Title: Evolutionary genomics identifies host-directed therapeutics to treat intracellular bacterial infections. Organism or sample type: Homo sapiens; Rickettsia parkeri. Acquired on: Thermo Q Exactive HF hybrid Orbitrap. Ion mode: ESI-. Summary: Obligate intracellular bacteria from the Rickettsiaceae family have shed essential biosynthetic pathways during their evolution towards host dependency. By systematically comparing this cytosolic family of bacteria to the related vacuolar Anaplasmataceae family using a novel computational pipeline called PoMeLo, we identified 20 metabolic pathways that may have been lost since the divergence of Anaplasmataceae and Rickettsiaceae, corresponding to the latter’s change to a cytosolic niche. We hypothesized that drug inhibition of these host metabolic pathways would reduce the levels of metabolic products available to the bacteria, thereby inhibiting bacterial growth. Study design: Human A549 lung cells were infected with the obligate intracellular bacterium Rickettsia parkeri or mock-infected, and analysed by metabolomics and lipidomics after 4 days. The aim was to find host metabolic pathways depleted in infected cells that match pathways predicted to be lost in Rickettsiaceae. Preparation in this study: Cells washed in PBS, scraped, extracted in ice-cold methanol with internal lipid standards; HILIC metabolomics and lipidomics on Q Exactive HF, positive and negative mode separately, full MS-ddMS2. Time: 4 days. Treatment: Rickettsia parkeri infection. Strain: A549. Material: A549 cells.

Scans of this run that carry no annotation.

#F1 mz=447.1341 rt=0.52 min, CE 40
[59.012,10]
[66.021,7]
[71.094,8]
[78.958,26]
[104.090,8]
[149.001,17]
[213.868,9]
[301.776,10]
[301.809,9]
[354.788,8]
[447.134,100]

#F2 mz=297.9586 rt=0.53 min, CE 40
[70.044,6]
[77.964,100]
[86.019,5]
[138.015,6]
[184.042,13]
[297.958,58]

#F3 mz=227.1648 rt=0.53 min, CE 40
[57.033,13]
[83.049,6]
[106.947,5]
[183.139,9]
[183.178,5]
[191.062,5]
[227.165,100]

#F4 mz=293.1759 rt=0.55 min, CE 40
[71.013,8]
[79.956,6]
[96.959,2]
[136.089,14]
[177.091,6]
[192.115,16]
[193.159,25]
[205.123,6]
[207.138,2]
[218.095,2]
[220.146,54]
[220.170,3]
[221.129,4]
[221.154,100]
[221.191,2]
[236.077,3]
[236.105,80]
[249.186,10]
[293.176,25]

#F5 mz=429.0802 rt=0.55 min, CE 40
[58.999,5]
[59.013,7]
[93.033,17]
[144.054,6]
[243.081,7]
[271.046,10]
[271.076,100]
[272.086,19]
[301.781,7]
[331.794,6]
[429.080,38]

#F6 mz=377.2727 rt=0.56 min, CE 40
[59.073,34]
[111.010,33]
[293.696,35]
[301.792,100]

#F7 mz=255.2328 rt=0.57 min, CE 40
[154.947,2]
[255.233,100]

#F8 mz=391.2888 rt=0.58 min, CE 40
[56.928,4]
[59.013,100]
[301.773,9]
[301.810,8]

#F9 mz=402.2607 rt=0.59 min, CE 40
[61.987,100]
[69.882,4]
[213.931,4]
[310.189,4]

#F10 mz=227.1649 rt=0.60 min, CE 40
[54.004,13]
[57.033,22]
[199.132,14]
[227.165,100]

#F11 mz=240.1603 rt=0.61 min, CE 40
[77.969,15]
[124.035,16]
[166.897,15]
[196.170,34]
[240.160,100]

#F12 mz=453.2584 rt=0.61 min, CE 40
[61.987,50]
[68.995,100]
[112.984,86]
[194.869,39]
[258.098,36]
[285.705,38]
[301.780,53]
[411.014,37]

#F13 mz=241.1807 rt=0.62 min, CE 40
[59.013,12]
[61.050,8]
[154.946,9]
[241.181,100]

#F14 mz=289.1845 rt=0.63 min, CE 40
[63.961,100]
[71.655,47]
[127.238,51]
[289.184,94]

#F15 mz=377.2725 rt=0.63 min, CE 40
[68.576,76]
[125.072,76]
[222.334,100]

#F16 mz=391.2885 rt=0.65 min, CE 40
[52.528,4]
[59.012,100]
[59.637,4]
[60.167,4]
[68.382,4]
[71.237,5]
[203.648,4]
[301.786,9]

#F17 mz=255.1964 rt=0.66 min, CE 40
[102.136,4]
[131.135,4]
[154.946,8]
[155.189,5]
[200.168,4]
[255.197,100]

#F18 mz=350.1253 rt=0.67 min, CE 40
[96.959,75]
[113.954,14]
[123.936,15]
[200.167,14]
[265.148,100]
[266.132,15]
[301.801,24]
[350.127,15]

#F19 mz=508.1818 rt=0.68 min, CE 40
[61.987,100]
[155.052,11]
[225.037,10]
[225.890,11]
[259.792,11]
[437.064,12]

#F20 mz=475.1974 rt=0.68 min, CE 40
[149.060,87]
[190.857,80]
[217.971,71]
[301.775,98]
[304.241,100]
[438.736,75]

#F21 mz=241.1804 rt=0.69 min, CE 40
[65.364,16]
[66.701,15]
[78.459,16]
[80.735,17]
[98.739,14]
[100.650,15]
[114.593,14]
[114.603,15]
[204.559,16]
[222.599,16]
[241.180,100]

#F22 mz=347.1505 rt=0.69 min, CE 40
[67.989,9]
[96.959,58]
[265.148,100]
[300.209,10]
[301.791,21]

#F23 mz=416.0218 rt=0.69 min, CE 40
[56.926,15]
[59.013,100]
[68.900,17]
[293.367,15]
[301.777,25]
[406.659,16]

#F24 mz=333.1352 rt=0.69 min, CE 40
[333.207,100]
[333.279,34]
[333.320,10]
[366.690,8]
[770.231,8]
[881.647,9]

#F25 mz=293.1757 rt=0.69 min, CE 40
[51.010,9]
[73.069,10]
[80.886,9]
[136.088,32]
[141.182,10]
[192.115,31]
[193.159,70]
[220.147,46]
[221.154,100]
[236.106,87]
[249.185,29]
[293.176,78]

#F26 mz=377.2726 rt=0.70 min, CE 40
[76.455,53]
[94.876,45]
[107.452,50]
[127.663,55]
[301.786,100]

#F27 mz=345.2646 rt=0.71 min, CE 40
[51.989,8]
[59.013,14]
[74.005,7]
[281.923,8]
[301.810,11]
[345.264,100]

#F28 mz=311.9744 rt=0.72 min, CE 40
[301.791,22]
[307.798,15]
[311.975,100]

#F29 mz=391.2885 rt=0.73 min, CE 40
[59.013,100]
[80.098,5]
[136.057,5]
[301.788,9]
[362.078,4]
[391.285,12]

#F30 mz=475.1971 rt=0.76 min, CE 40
[62.024,91]
[81.010,76]
[111.939,91]
[225.904,100]

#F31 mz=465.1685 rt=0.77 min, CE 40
[50.316,100]
[85.376,82]
[90.856,76]
[103.635,82]
[153.272,89]
[156.303,91]
[181.345,89]
[201.007,79]
[211.748,91]
[236.963,86]

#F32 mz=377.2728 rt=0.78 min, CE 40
[53.945,32]
[67.924,39]
[84.878,42]
[301.765,57]
[301.801,100]

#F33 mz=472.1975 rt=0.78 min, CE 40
[161.192,70]
[198.905,78]
[251.228,70]
[301.788,100]
[314.115,68]
[348.042,69]

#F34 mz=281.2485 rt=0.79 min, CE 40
[281.248,100]

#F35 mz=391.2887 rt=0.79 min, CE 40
[59.013,100]
[72.186,4]
[77.204,4]
[126.336,4]
[230.660,4]
[301.784,6]
[367.213,4]

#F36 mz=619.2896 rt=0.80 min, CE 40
[78.958,50]
[152.995,75]
[170.818,19]
[216.956,20]
[301.780,36]
[359.339,24]
[494.593,23]
[619.284,100]

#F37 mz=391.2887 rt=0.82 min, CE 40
[59.013,8]
[159.890,6]
[183.011,29]
[268.766,6]
[301.794,10]
[311.168,100]

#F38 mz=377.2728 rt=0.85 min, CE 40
[55.953,55]
[71.923,57]
[88.990,51]
[240.892,62]
[301.786,100]

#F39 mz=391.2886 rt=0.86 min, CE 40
[59.012,100]
[75.019,4]
[164.042,4]
[301.787,10]

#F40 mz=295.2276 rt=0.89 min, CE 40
[102.870,9]
[109.067,9]
[187.209,10]
[188.140,12]
[243.125,10]
[260.989,9]
[295.228,100]

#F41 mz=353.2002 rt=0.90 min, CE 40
[52.968,6]
[54.919,6]
[69.080,5]
[79.956,9]
[96.959,62]
[97.952,5]
[205.151,6]
[339.950,7]
[353.200,100]

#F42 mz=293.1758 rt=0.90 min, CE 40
[96.959,21]
[136.088,39]
[149.968,9]
[172.895,9]
[177.092,8]
[192.115,22]
[193.158,74]
[220.147,47]
[221.154,100]
[236.105,83]
[249.187,15]
[293.177,54]

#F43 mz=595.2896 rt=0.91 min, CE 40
[78.958,45]
[152.995,62]
[252.789,36]
[279.233,37]
[296.783,32]
[301.795,70]
[595.292,100]

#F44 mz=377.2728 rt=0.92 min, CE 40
[103.786,59]
[139.850,56]
[174.366,71]
[180.670,61]
[231.242,60]
[301.793,100]

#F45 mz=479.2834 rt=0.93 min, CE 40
[96.959,100]
[301.789,13]
[310.772,8]
[341.843,10]
[479.282,76]

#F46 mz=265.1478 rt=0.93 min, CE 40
[69.404,7]
[71.387,8]
[87.467,8]
[89.051,9]
[96.959,100]
[108.214,7]
[158.434,7]
[215.476,7]
[265.148,98]

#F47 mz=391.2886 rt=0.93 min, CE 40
[59.013,100]
[63.974,3]
[123.091,4]
[301.798,7]

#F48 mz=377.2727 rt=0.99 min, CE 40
[68.723,52]
[116.492,52]
[122.092,43]
[160.477,47]
[183.509,47]
[301.800,100]

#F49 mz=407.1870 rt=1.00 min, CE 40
[143.125,8]
[183.012,37]
[301.792,15]
[325.184,100]

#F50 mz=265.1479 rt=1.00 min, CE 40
[87.955,5]
[96.959,100]
[106.077,5]
[126.868,6]
[164.921,6]
[180.971,6]
[265.148,88]

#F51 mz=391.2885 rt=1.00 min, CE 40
[59.012,100]
[138.019,3]
[158.986,3]
[244.284,3]
[301.790,4]
[365.843,3]
